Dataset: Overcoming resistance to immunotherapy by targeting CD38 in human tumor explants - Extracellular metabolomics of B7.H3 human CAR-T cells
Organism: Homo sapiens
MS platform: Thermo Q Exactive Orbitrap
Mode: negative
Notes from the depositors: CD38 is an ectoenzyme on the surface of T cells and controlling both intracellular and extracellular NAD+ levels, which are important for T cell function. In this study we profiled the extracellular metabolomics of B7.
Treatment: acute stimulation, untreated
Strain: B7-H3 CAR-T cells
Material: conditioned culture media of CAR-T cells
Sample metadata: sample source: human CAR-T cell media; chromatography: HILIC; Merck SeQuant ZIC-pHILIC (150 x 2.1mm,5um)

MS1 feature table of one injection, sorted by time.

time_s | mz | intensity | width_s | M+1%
587 | 214.048 | 2.0e6 | 12 | -
587 | 159.030 | 8.0e5 | 20 | -
587 | 377.072 | 6.6e5 | 18 | -
587 | 344.976 | 5.5e5 | 14 | -
587 | 153.019 | 5.0e5 | 21 | -
587 | 152.002 | 4.7e5 | 9 | -
587 | 427.035 | 4.0e5 | 17 | -
587 | 305.032 | 3.7e5 | 32 | -
587 | 183.029 | 3.1e5 | 17 | -
587 | 198.040 | 3.1e5 | 13 | -
587 | 303.051 | 3.0e5 | 10 | -
587 | 170.997 | 3.0e5 | 13 | -
587 | 468.958 | 3.0e5 | 23 | -
587 | 242.066 | 2.8e5 | 12 | -
587 | 371.986 | 2.8e5 | 20 | -
587 | 275.056 | 2.6e5 | 7 | -
587 | 264.982 | 2.3e5 | 21 | -
587 | 287.069 | 2.2e5 | 6 | -
587 | 197.958 | 2.1e5 | 46 | -
588 | 131.082 | 2.4e6 | 5 | -
588 | 409.098 | 1.2e6 | 21 | -
588 | 321.046 | 8.3e5 | 18 | -
588 | 371.974 | 4.8e5 | 25 | -
588 | 205.035 | 4.6e5 | 12 | -
588 | 240.062 | 4.0e5 | 9 | -
588 | 320.011 | 4.0e5 | 12 | -
588 | 139.003 | 3.8e5 | 12 | -
588 | 333.082 | 2.5e5 | 12 | -
590 | 144.006 | 1.0e6 | 30 | -
590 | 391.088 | 7.2e5 | 18 | -
590 | 292.067 | 7.0e5 | 14 | -
590 | 145.998 | 4.2e5 | 10 | -
590 | 450.947 | 3.6e5 | 24 | -
590 | 276.072 | 3.0e5 | 17 | -
590 | 146.025 | 2.9e5 | 7 | -
590 | 249.061 | 2.7e5 | 17 | -
590 | 126.019 | 2.6e5 | 38 | -
591 | 372.970 | 1.8e6 | 28 | 16
591 | 488.162 | 5.6e5 | 9 | -
591 | 321.094 | 5.1e5 | 9 | -
591 | 461.074 | 4.9e5 | 37 | -
591 | 187.024 | 4.7e5 | 23 | -
591 | 151.056 | 3.0e5 | 9 | -
591 | 409.025 | 2.9e5 | 23 | -
591 | 169.014 | 2.7e5 | 43 | -
591 | 395.083 | 2.3e5 | 23 | -
591 | 320.061 | 2.3e5 | 9 | -
591 | 233.030 | 2.3e5 | 30 | -
591 | 327.997 | 2.3e5 | 12 | -
591 | 208.020 | 2.2e5 | 13 | -
591 | 156.066 | 2.1e5 | 39 | -
592 | 337.062 | 2.5e6 | 10 | 8
592 | 275.040 | 1.8e6 | 20 | 14
592 | 290.051 | 1.3e6 | 9 | 13
592 | 359.044 | 8.3e5 | 12 | -
592 | 134.049 | 7.5e5 | 9 | -
592 | 107.066 | 5.8e5 | 10 | -
592 | 184.001 | 5.3e5 | 12 | -
592 | 331.055 | 5.1e5 | 9 | -
592 | 353.036 | 5.0e5 | 12 | -
592 | 202.072 | 4.5e5 | 8 | -
592 | 218.066 | 3.5e5 | 20 | -
592 | 360.055 | 3.5e5 | 15 | -
592 | 333.046 | 3.4e5 | 22 | -
592 | 232.082 | 3.3e5 | 10 | -
592 | 231.014 | 3.3e5 | 14 | -
592 | 405.067 | 3.2e5 | 20 | -
592 | 172.061 | 2.6e5 | 12 | -
592 | 347.062 | 2.2e5 | 23 | -
592 | 375.018 | 2.1e5 | 10 | -
593 | 297.022 | 2.3e6 | 9 | 11
593 | 407.178 | 1.2e6 | 12 | 18
593 | 250.019 | 6.4e5 | 9 | -
593 | 162.040 | 5.8e5 | 20 | -
593 | 246.061 | 5.2e5 | 13 | -
593 | 186.025 | 3.2e5 | 12 | -
593 | 321.141 | 3.0e5 | 7 | -
593 | 232.046 | 2.8e5 | 29 | -
593 | 182.058 | 2.7e5 | 10 | -
594 | 186.040 | 1.6e6 | 10 | -
594 | 343.123 | 4.5e5 | 8 | -
594 | 228.051 | 3.8e5 | 10 | -
594 | 337.050 | 2.7e5 | 8 | -
594 | 247.093 | 2.4e5 | 8 | -
595 | 411.058 | 5.0e5 | 21 | -
595 | 274.056 | 3.3e5 | 28 | -
597 | 189.040 | 5.2e5 | 14 | -
597 | 117.036 | 3.3e5 | 23 | -
598 | 301.065 | 2.2e6 | 6 | -
598 | 100.985 | 9.3e5 | 78 | -
598 | 323.047 | 5.1e5 | 6 | -
598 | 267.072 | 3.9e5 | 14 | -
599 | 198.954 | 7.2e5 | 61 | -
599 | 300.048 | 2.7e5 | 13 | -
599 | 182.009 | 2.6e5 | 12 | -
599 | 239.114 | 2.5e5 | 12 | -
599 | 283.104 | 2.3e5 | 12 | -
599 | 243.062 | 2.3e5 | 10 | -
600 | 433.079 | 7.5e5 | 25 | 21
600 | 132.024 | 6.5e5 | 9 | -
600 | 270.988 | 6.5e5 | 10 | -
600 | 103.999 | 3.8e5 | 71 | -
600 | 257.125 | 3.3e5 | 12 | -
601 | 160.061 | 1.2e6 | 12 | -
601 | 202.035 | 3.8e5 | 12 | -
601 | 236.003 | 3.5e5 | 9 | -
601 | 427.090 | 2.6e5 | 28 | -
601 | 407.083 | 2.5e5 | 35 | -
602 | 175.047 | 1.4e6 | 10 | -
602 | 309.031 | 5.4e5 | 9 | -
602 | 292.060 | 5.0e5 | 8 | -
602 | 442.069 | 4.6e5 | 7 | -
602 | 133.027 | 4.5e5 | 10 | -
602 | 278.051 | 4.3e5 | 9 | -
602 | 330.066 | 4.0e5 | 8 | -
602 | 303.023 | 3.9e5 | 8 | -
602 | 89.035 | 2.9e5 | 8 | -
602 | 169.986 | 2.9e5 | 13 | -
602 | 459.007 | 2.8e5 | 17 | -
602 | 331.013 | 2.8e5 | 9 | -
602 | 201.051 | 2.7e5 | 9 | -
603 | 114.019 | 1.8e6 | 12 | -
603 | 346.039 | 6.1e5 | 9 | -
603 | 276.036 | 3.7e5 | 8 | -
603 | 172.010 | 3.3e5 | 10 | -
603 | 335.061 | 2.7e5 | 20 | -
603 | 432.082 | 2.7e5 | 17 | -
603 | 214.035 | 2.6e5 | 10 | -
603 | 368.021 | 2.4e5 | 9 | -
605 | 132.034 | 9.5e5 | 9 | -
605 | 224.023 | 4.5e5 | 9 | -
605 | 374.053 | 3.4e5 | 31 | -
605 | 474.146 | 3.1e5 | 13 | -
605 | 394.067 | 2.2e5 | 15 | -
606 | 395.063 | 7.7e5 | 15 | -
606 | 212.020 | 4.6e5 | 12 | -
606 | 102.019 | 4.6e5 | 30 | -
606 | 409.079 | 3.5e5 | 14 | -
606 | 377.053 | 3.1e5 | 31 | -
606 | 307.047 | 2.4e5 | 12 | -
606 | 474.095 | 2.3e5 | 8 | -
607 | 319.075 | 2.4e6 | 9 | 14
607 | 171.006 | 2.3e6 | 10 | -
607 | 477.069 | 3.2e5 | 21 | -
607 | 251.051 | 2.7e5 | 10 | -
607 | 335.078 | 2.2e5 | 10 | -
608 | 363.073 | 1.9e6 | 18 | -
608 | 455.085 | 1.0e6 | 9 | 17
608 | 229.011 | 9.1e5 | 12 | -
608 | 336.074 | 7.4e5 | 10 | 16
608 | 306.063 | 3.9e5 | 10 | -
608 | 381.030 | 3.7e5 | 23 | -
608 | 199.024 | 3.6e5 | 20 | -
608 | 283.066 | 2.5e5 | 18 | -
608 | 333.074 | 2.5e5 | 9 | -
608 | 450.105 | 2.1e5 | 13 | -
609 | 341.057 | 2.5e5 | 8 | -
609 | 506.121 | 2.2e5 | 9 | -
610 | 346.007 | 1.1e6 | 15 | -
610 | 351.073 | 7.5e5 | 16 | -
610 | 190.053 | 4.4e5 | 16 | -
610 | 329.120 | 4.3e5 | 12 | -
610 | 338.021 | 3.6e5 | 12 | -
610 | 100.988 | 2.4e5 | 46 | -
612 | 166.014 | 2.5e6 | 9 | 8
612 | 218.030 | 2.4e6 | 53 | 10
612 | 122.024 | 2.1e6 | 10 | -
612 | 172.958 | 2.0e6 | 67 | -
612 | 308.098 | 9.7e5 | 12 | 17
612 | 256.046 | 8.5e5 | 12 | -
612 | 154.947 | 7.0e5 | 69 | -
612 | 267.033 | 6.0e5 | 18 | -
612 | 164.049 | 4.4e5 | 16 | -
612 | 371.046 | 3.7e5 | 16 | -
612 | 285.095 | 3.5e5 | 10 | -
612 | 506.172 | 3.1e5 | 13 | -
612 | 345.011 | 3.0e5 | 14 | -
612 | 202.012 | 2.6e5 | 15 | -
612 | 165.053 | 2.2e5 | 17 | -
613 | 130.087 | 2.2e6 | 74 | -
613 | 243.014 | 3.6e5 | 13 | -
613 | 373.084 | 3.4e5 | 10 | -
613 | 442.962 | 2.6e5 | 14 | -
613 | 367.075 | 2.4e5 | 18 | -
613 | 164.047 | 2.3e5 | 16 | -
613 | 275.956 | 2.2e5 | 8 | -
614 | 111.008 | 2.4e6 | 8 | -
614 | 268.029 | 2.4e6 | 16 | -
614 | 351.102 | 2.2e6 | 12 | 15
614 | 166.998 | 2.2e5 | 12 | -
615 | 186.038 | 2.2e6 | 15 | 9
615 | 337.041 | 1.9e6 | 17 | 13
615 | 127.999 | 1.5e6 | 52 | -
615 | 322.044 | 8.2e5 | 14 | -
615 | 378.065 | 7.9e5 | 14 | -
615 | 109.029 | 3.1e5 | 15 | -
615 | 227.019 | 3.0e5 | 6 | -
615 | 538.147 | 2.9e5 | 9 | -
615 | 533.135 | 2.6e5 | 17 | -
616 | 208.028 | 7.8e5 | 16 | -
616 | 193.035 | 2.8e5 | 13 | -
617 | 316.065 | 7.1e5 | 9 | 11
617 | 381.083 | 6.7e5 | 12 | -
617 | 253.032 | 6.6e5 | 12 | -
617 | 396.076 | 4.8e5 | 9 | -
617 | 355.051 | 4.6e5 | 15 | -
617 | 393.048 | 3.5e5 | 15 | -
617 | 117.036 | 3.4e5 | 10 | -
617 | 262.056 | 3.3e5 | 13 | -
618 | 130.022 | 1.7e6 | 7 | -
618 | 466.131 | 2.6e5 | 8 | -
620 | 173.957 | 2.2e5 | 68 | -
621 | 411.059 | 4.0e5 | 14 | -
621 | 339.056 | 3.4e5 | 22 | -
621 | 346.046 | 3.0e5 | 20 | -
622 | 219.050 | 7.0e5 | 12 | -
622 | 274.002 | 2.7e5 | 14 | -
622 | 364.057 | 2.4e5 | 20 | -
623 | 296.038 | 1.1e6 | 18 | -
623 | 351.037 | 3.0e5 | 17 | -
624 | 168.990 | 2.5e6 | 10 | -
624 | 363.037 | 1.3e6 | 25 | -
624 | 347.042 | 9.6e5 | 22 | -
624 | 380.051 | 3.2e5 | 20 | -
624 | 382.998 | 2.5e5 | 10 | -
625 | 379.028 | 2.2e6 | 10 | 12
625 | 381.048 | 1.1e6 | 21 | -
625 | 365.053 | 8.3e5 | 16 | -
625 | 108.045 | 4.5e5 | 21 | -
625 | 258.038 | 3.6e5 | 10 | -
625 | 436.053 | 3.5e5 | 17 | -
625 | 164.980 | 2.3e5 | 16 | -
627 | 559.059 | 7.7e5 | 12 | 28
627 | 213.001 | 6.3e5 | 17 | -
627 | 395.027 | 6.1e5 | 12 | -
627 | 250.986 | 4.2e5 | 14 | -
627 | 116.983 | 4.1e5 | 23 | -
627 | 418.043 | 3.9e5 | 15 | -
627 | 523.041 | 2.8e5 | 5 | -
627 | 246.967 | 2.2e5 | 9 | -
628 | 152.980 | 2.1e6 | 18 | -
628 | 505.030 | 1.1e6 | 13 | 24
628 | 502.979 | 9.3e5 | 13 | -
628 | 191.026 | 9.2e5 | 17 | -
628 | 377.017 | 7.5e5 | 14 | -
628 | 361.038 | 7.4e5 | 15 | -
628 | 191.031 | 5.1e5 | 21 | -
628 | 637.049 | 3.8e5 | 10 | -
628 | 147.037 | 3.7e5 | 18 | -
628 | 129.026 | 3.3e5 | 12 | -
628 | 333.026 | 3.2e5 | 18 | -
628 | 655.059 | 3.2e5 | 10 | -
628 | 306.968 | 2.9e5 | 12 | -
628 | 601.070 | 2.9e5 | 14 | -
628 | 421.002 | 2.8e5 | 15 | -
628 | 263.016 | 2.7e5 | 14 | -
628 | 89.013 | 2.2e5 | 17 | -
628 | 392.063 | 2.2e5 | 17 | -
629 | 423.039 | 2.5e6 | 15 | -
629 | 294.993 | 2.3e6 | 21 | -
629 | 217.016 | 1.9e6 | 17 | -
629 | 313.003 | 9.5e5 | 17 | -
629 | 520.990 | 7.7e5 | 12 | 28
629 | 293.996 | 6.6e5 | 18 | -
629 | 147.034 | 6.1e5 | 18 | -
629 | 216.019 | 5.7e5 | 13 | -
629 | 362.041 | 5.2e5 | 14 | -
629 | 173.026 | 5.1e5 | 15 | -
629 | 461.023 | 4.6e5 | 12 | -
629 | 319.047 | 4.4e5 | 13 | -
629 | 486.023 | 4.2e5 | 16 | -
629 | 299.038 | 4.1e5 | 15 | -
629 | 619.038 | 3.8e5 | 10 | -
629 | 599.019 | 3.4e5 | 13 | -
629 | 301.017 | 3.2e5 | 15 | -
629 | 504.033 | 3.1e5 | 13 | -
629 | 583.059 | 3.0e5 | 13 | -
629 | 233.006 | 2.9e5 | 14 | -
630 | 441.049 | 1.8e6 | 13 | 15
630 | 487.019 | 1.5e6 | 16 | 22
630 | 405.028 | 1.4e6 | 17 | -
630 | 343.028 | 1.2e6 | 16 | 21
630 | 281.027 | 1.0e6 | 14 | -
630 | 558.062 | 4.8e5 | 9 | -
630 | 228.051 | 4.8e5 | 16 | -
630 | 235.026 | 3.9e5 | 13 | -
630 | 251.003 | 3.3e5 | 16 | -
630 | 439.012 | 3.2e5 | 14 | -
630 | 206.996 | 3.2e5 | 8 | -
630 | 168.954 | 3.1e5 | 17 | -
630 | 617.030 | 2.7e5 | 10 | -
630 | 253.049 | 2.3e5 | 9 | -
630 | 317.049 | 2.3e5 | 14 | -
630 | 475.007 | 2.2e5 | 8 | -
631 | 443.013 | 1.8e6 | 14 | 22
631 | 95.980 | 1.2e6 | 97 | -
631 | 245.030 | 9.1e5 | 12 | -
631 | 91.022 | 6.0e5 | 105 | -
631 | 412.050 | 4.2e5 | 17 | -
631 | 294.082 | 3.4e5 | 12 | -
631 | 312.007 | 3.1e5 | 13 | -
631 | 117.036 | 3.0e5 | 21 | -
631 | 446.074 | 2.9e5 | 10 | -
631 | 449.053 | 2.9e5 | 7 | -
631 | 503.980 | 2.8e5 | 10 | -
632 | 73.029 | 2.5e6 | 20 | -
632 | 71.014 | 2.4e6 | 21 | 6
632 | 130.998 | 1.4e6 | 20 | -
632 | 453.025 | 1.1e6 | 7 | -
632 | 96.977 | 8.8e5 | 75 | -
632 | 251.017 | 4.5e5 | 17 | -
632 | 421.023 | 3.1e5 | 8 | -
632 | 143.107 | 3.0e5 | 45 | -
632 | 101.027 | 2.6e5 | 5 | -
632 | 188.986 | 2.5e5 | 13 | -
633 | 76.970 | 1.5e6 | 104 | -
633 | 421.038 | 8.0e5 | 10 | -
633 | 387.053 | 7.9e5 | 8 | -
633 | 501.022 | 6.9e5 | 6 | -
633 | 129.024 | 6.3e5 | 21 | -
633 | 471.035 | 5.4e5 | 7 | -
633 | 74.007 | 3.9e5 | 5 | -
633 | 100.988 | 2.4e5 | 16 | -
633 | 191.092 | 2.3e5 | 12 | -
633 | 190.950 | 2.2e5 | 17 | -
635 | 151.984 | 2.3e6 | 8 | -
635 | 431.043 | 8.5e5 | 8 | -
635 | 417.051 | 5.7e5 | 10 | -
635 | 208.046 | 5.3e5 | 16 | -
635 | 440.997 | 4.8e5 | 7 | -
635 | 439.048 | 4.2e5 | 14 | -
635 | 228.996 | 4.1e5 | 7 | -
635 | 233.077 | 3.8e5 | 9 | -
635 | 276.972 | 3.5e5 | 9 | -
635 | 191.007 | 3.4e5 | 13 | -
635 | 243.007 | 2.6e5 | 7 | -
635 | 369.043 | 2.2e5 | 5 | -
636 | 240.015 | 1.0e6 | 9 | -
636 | 399.041 | 7.9e5 | 10 | -
636 | 211.034 | 6.9e5 | 18 | -
636 | 129.014 | 5.0e5 | 17 | -
636 | 117.997 | 4.8e5 | 9 | -
636 | 86.025 | 4.7e5 | 25 | -
636 | 439.029 | 4.0e5 | 7 | -
636 | 103.028 | 2.7e5 | 22 | -
636 | 96.985 | 2.6e5 | 61 | -
637 | 247.030 | 2.6e6 | 10 | -
637 | 424.041 | 2.1e6 | 14 | -
637 | 358.975 | 1.1e6 | 6 | -
637 | 456.952 | 5.0e5 | 5 | -
637 | 175.984 | 4.9e5 | 17 | -
637 | 248.978 | 4.3e5 | 7 | -
637 | 265.056 | 4.1e5 | 15 | -
637 | 230.967 | 4.0e5 | 6 | -
637 | 262.994 | 3.4e5 | 6 | -
637 | 153.980 | 2.5e5 | 9 | -
637 | 189.021 | 2.3e5 | 10 | -
638 | 229.011 | 2.0e6 | 18 | -
638 | 423.022 | 9.0e5 | 6 | -
638 | 330.952 | 6.8e5 | 7 | -
638 | 397.042 | 5.6e5 | 18 | -
638 | 310.978 | 5.6e5 | 7 | -
638 | 242.030 | 4.7e5 | 10 | -
638 | 408.955 | 3.8e5 | 6 | -
638 | 115.076 | 3.3e5 | 128 | -
638 | 131.994 | 2.5e5 | 10 | -
639 | 434.970 | 3.6e5 | 7 | -
639 | 378.035 | 2.4e5 | 22 | -
640 | 296.982 | 2.5e6 | 9 | 8
640 | 245.006 | 8.2e5 | 10 | -
640 | 393.963 | 8.0e5 | 5 | -
640 | 312.977 | 7.1e5 | 5 | -
640 | 295.985 | 5.9e5 | 9 | -
641 | 194.935 | 1.2e6 | 7 | -
641 | 176.926 | 9.6e5 | 9 | -
641 | 88.988 | 9.0e5 | 31 | -
641 | 314.992 | 8.6e5 | 10 | -
641 | 96.994 | 7.1e5 | 15 | -
641 | 410.918 | 6.8e5 | 8 | -
641 | 304.991 | 5.9e5 | 12 | -
641 | 428.856 | 5.7e5 | 16 | -
641 | 374.959 | 3.9e5 | 12 | -
641 | 154.998 | 3.4e5 | 10 | -
641 | 341.072 | 3.2e5 | 24 | -
641 | 386.973 | 2.9e5 | 9 | -
641 | 166.051 | 2.2e5 | 29 | -
643 | 194.955 | 1.5e6 | 7 | -
643 | 416.841 | 4.9e5 | 9 | -
643 | 96.980 | 4.4e5 | 9 | -
643 | 316.909 | 3.2e5 | 13 | -
643 | 426.818 | 3.1e5 | 7 | -
643 | 245.971 | 3.0e5 | 9 | -
643 | 117.036 | 3.0e5 | 6 | -
643 | 274.140 | 2.7e5 | 7 | -
643 | 179.019 | 2.4e5 | 10 | -
643 | 260.088 | 2.4e5 | 7 | -
643 | 392.904 | 2.2e5 | 9 | -
643 | 194.976 | 2.2e5 | 10 | -
644 | 316.868 | 1.4e6 | 10 | -
644 | 510.859 | 1.2e6 | 14 | -
